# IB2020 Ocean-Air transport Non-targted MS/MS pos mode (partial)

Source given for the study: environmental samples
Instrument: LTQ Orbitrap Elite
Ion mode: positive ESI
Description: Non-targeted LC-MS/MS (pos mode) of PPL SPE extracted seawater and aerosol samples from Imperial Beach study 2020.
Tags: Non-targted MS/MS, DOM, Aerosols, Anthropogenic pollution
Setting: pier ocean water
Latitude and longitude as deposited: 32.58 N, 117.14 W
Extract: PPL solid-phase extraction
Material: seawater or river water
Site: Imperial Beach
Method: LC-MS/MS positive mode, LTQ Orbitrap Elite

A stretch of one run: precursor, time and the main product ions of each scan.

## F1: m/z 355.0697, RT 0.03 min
weak (up to 4%): 60.9759,64.0490,69.9280,76.0771,102.9352,109.0675,131.1402,157.1310,178.1795,210.9807,280.7754
medium (4 to 15%): 73.0469,114.0732
strong (15 to 50%): 268.9775,286.9891,303.0195
very strong (over 50%): 91.0569,285.0089,355.0687

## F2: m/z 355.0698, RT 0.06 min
weak (up to 4%): 87.9718,89.0595,125.8813,137.0580,143.9054,148.9500,206.1409,260.0701,272.3137,280.9444
medium (4 to 15%): 73.0462,109.0673,114.0722,292.2399,304.9978,327.3397
strong (15 to 50%): 268.9773,286.9883
very strong (over 50%): 91.0567,285.0085,303.0187,355.0685

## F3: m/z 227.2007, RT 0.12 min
weak (up to 4%): 99.0507,167.0708,199.1112,203.1666
medium (4 to 15%): 100.1113,209.1640
very strong (over 50%): 227.1998

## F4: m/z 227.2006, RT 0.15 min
weak (up to 4%): 74.8994,78.9831,87.0301,105.8712,116.9432,167.0704,182.9494,195.0266,199.1115,209.0973
medium (4 to 15%): 100.1116,209.1638
very strong (over 50%): 227.2008

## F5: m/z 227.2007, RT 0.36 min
weak (up to 4%): 64.9776,68.9416,79.9079,81.0689,96.0245,155.0131,167.0689,212.1663
medium (4 to 15%): 100.1116,209.1639
very strong (over 50%): 227.1986

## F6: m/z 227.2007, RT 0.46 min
weak (up to 4%): 122.8441,122.8664,152.0249,159.9442,199.1118
medium (4 to 15%): 100.1117,209.1640
very strong (over 50%): 227.2007

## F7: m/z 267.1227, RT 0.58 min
weak (up to 4%): 53.9357,69.0625,73.9678,74.0212,85.1031,100.8956,141.1790,148.9590,172.0281,232.8355,239.8495,264.1391
medium (4 to 15%): 103.9265,105.9029,107.8750,125.8731,147.1155,189.0892,193.1214,207.0993,207.1367,221.1162,244.0031,249.1119,249.1483
strong (15 to 50%): 80.9474,82.9441
very strong (over 50%): 164.9199

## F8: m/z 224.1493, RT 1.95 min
medium (4 to 15%): 136.0758,160.1120,164.1073,178.0494,188.1068,207.0649
strong (15 to 50%): 164.0706,178.0847,178.1228,192.0651,196.0966,206.0434,206.1156,206.1543
very strong (over 50%): 206.0797

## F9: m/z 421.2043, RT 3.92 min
strong (15 to 50%): 421.2397
very strong (over 50%): 421.1991

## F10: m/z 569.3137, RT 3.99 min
very strong (over 50%): 569.3128

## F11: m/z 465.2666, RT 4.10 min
weak (up to 4%): 465.3818
medium (4 to 15%): 465.3144,465.3460
very strong (over 50%): 465.2151

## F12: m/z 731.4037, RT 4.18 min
weak (up to 4%): 731.5628
very strong (over 50%): 731.4012

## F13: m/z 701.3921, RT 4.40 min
very strong (over 50%): 701.3897

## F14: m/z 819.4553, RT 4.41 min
weak (up to 4%): 819.5824,819.6440
very strong (over 50%): 819.4520

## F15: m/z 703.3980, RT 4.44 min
weak (up to 4%): 238.8499
very strong (over 50%): 703.3953

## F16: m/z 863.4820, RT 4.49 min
very strong (over 50%): 863.4789

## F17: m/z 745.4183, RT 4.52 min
very strong (over 50%): 745.4159

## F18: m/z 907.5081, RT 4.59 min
weak (up to 4%): 907.6573
very strong (over 50%): 907.5036

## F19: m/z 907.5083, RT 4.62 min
weak (up to 4%): 907.7264
medium (4 to 15%): 907.6581
very strong (over 50%): 907.5045

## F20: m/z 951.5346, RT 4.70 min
medium (4 to 15%): 951.6928,951.7701
very strong (over 50%): 951.5304

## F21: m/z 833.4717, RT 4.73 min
very strong (over 50%): 833.4676

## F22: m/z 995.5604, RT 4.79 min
weak (up to 4%): 995.8127
medium (4 to 15%): 995.7279
very strong (over 50%): 995.5562

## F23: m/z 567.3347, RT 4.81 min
very strong (over 50%): 567.3339

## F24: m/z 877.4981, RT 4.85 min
weak (up to 4%): 393.2053
very strong (over 50%): 877.4950

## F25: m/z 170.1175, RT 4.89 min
weak (up to 4%): 57.0698,69.0698,83.0484,109.0641,111.0795,124.0830,128.0696,138.0906,141.0690,142.0641
medium (4 to 15%): 55.0541,67.0538,79.0538,81.0692,86.0597,93.0694,100.0750,100.1113,109.1006,110.0592,117.0691,138.0002,142.0732,143.1057,152.0695
strong (15 to 50%): 83.0851,124.1116,135.0801,152.1062,153.0905,155.0854
very strong (over 50%): 97.1006,107.0850,125.0956,142.1221,170.1197

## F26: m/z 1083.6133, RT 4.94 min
weak (up to 4%): 206.4838,424.6121
very strong (over 50%): 1083.6071

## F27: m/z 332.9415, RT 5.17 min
weak (up to 4%): 115.0750,173.0955,187.1111,189.0913,199.1113,215.1058,217.1217,220.9825,222.9801,227.1057,229.1220,231.1014,241.1216,243.1371,245.1146,245.1537,255.1013,255.1360,259.1060,259.1323,269.1162,269.1525,273.1487,289.1443,291.1355,297.1472,301.1148,305.1508,332.9417
medium (4 to 15%): 273.1138,287.1253,287.1623,289.8989,315.1255,315.1591
very strong (over 50%): 301.8989

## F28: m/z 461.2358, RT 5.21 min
strong (15 to 50%): 95.0490,135.0803,149.0960,151.0756,163.0756,189.0906,283.1334,295.1322,309.1485,311.1262,311.1631,323.1276,323.1644,336.1434,355.1170,355.1534,359.0249,365.1753,369.1343,369.1701,373.1675,379.1543,383.1496,399.1774,401.1573,411.1488,415.1752,417.1514,417.1918,425.1968
very strong (over 50%): 89.0592,133.0856,337.1423,397.1645,429.1592,443.1666

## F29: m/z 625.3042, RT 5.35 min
weak (up to 4%): 89.0588,114.0424,133.0852,184.0726,261.1285
very strong (over 50%): 625.2987

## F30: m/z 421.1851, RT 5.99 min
medium (4 to 15%): 121.0640,151.0737,217.1212,229.1202,245.1157,257.1165,269.1147,283.1317,287.1257,297.1466,301.1058,301.1415,311.1255,311.1610,315.1211,315.1574,325.1408,329.1375,329.1735,339.1572,343.1155,343.1520,347.1471,357.1671,359.1818,361.1259,361.1634,375.1406,375.1796,377.1537,377.1921,385.1614,389.1167,389.1587,403.1743
very strong (over 50%): 421.1891

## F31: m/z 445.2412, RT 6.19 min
weak (up to 4%): 119.0849,135.0795,151.1115,159.1167,173.0952,185.0951,187.1111,208.2047,253.1204,281.1528,292.2620,307.1318,307.1689,311.1264,311.1628,321.1465,325.1416,337.1797,339.1572,339.1932,353.1363,353.1736,357.1700,367.1531,367.1891,381.2037,383.1823,385.1654,399.1727,399.2142,401.1936,409.1986,413.1581,427.1685,427.2103
very strong (over 50%): 445.2362

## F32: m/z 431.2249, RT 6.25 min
weak (up to 4%): 325.1410,353.1368,353.1735,357.1679,367.1559,367.1891,371.1863,385.1624,385.2024,387.1788,399.1403,413.1499,413.1993
very strong (over 50%): 431.2231

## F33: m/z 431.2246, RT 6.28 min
strong (15 to 50%): 135.0798,145.1001,149.0951,151.0743,165.0900,201.0897,203.1050,229.1208,253.1219,293.1161,297.1465,313.1436,339.1218,367.1527,369.1655
very strong (over 50%): 121.1000,293.1516,311.1260,311.1624,325.1409,325.1782,339.1578,343.1528,353.1369,353.1729,357.1304,367.1878,371.1474,371.1830,385.1618,385.1983,387.1761,395.1786,399.1431,413.1512,413.1952

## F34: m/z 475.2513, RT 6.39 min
weak (up to 4%): 95.0849,109.0642,151.0747,165.0904,173.0950,175.0738,175.1107,177.0901,187.1108,191.1062,201.1267,205.0846,215.1065,247.1684,267.1365,276.1955,285.1133,309.1456,337.1411,341.1367,351.1917,355.1528,369.1661,369.2030,383.1471,397.1614,403.2285,411.2144,413.1902,415.1717,429.1914,431.1997,443.1664,457.1758,457.3041
very strong (over 50%): 475.2453

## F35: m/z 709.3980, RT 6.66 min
medium (4 to 15%): 58.0546,58.9650,59.9562,71.9100,96.1354,156.1010,158.9861,177.1107,192.0809,207.1357,213.0904,313.1442,393.2061,406.9643,486.0063,492.0624,509.2552,510.9064,556.8351,645.2706
strong (15 to 50%): 89.0592,133.0854,349.1799
very strong (over 50%): 709.4042

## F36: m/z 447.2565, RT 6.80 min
weak (up to 4%): 121.0644,135.0802,151.0747,161.0956,163.1111,165.0904,203.1057,217.1224,241.1208,259.1117,297.1458,309.1458,313.1428,323.1990,327.1223,327.1589,331.1729,337.1411,341.1365,341.1747,351.1562,355.1531,369.1690,371.1819,383.1814,383.2198,387.1398,387.1788,397.1616,401.1947,403.1704,415.1340,415.1761,429.1881,429.2326
very strong (over 50%): 447.2527

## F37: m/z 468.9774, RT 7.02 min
weak (up to 4%): 186.0153,300.9712,324.0617,326.9501,342.0721
medium (4 to 15%): 169.0126,174.0670,175.0747
very strong (over 50%): 468.9762

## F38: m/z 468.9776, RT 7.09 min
weak (up to 4%): 186.0153,300.9708,324.0619,326.9494,327.0484,342.0711
medium (4 to 15%): 169.0126,174.0669,175.0748
very strong (over 50%): 468.9761

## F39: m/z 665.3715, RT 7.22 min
very strong (over 50%): 665.3690

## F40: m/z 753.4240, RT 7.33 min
weak (up to 4%): 753.5901
very strong (over 50%): 753.4213
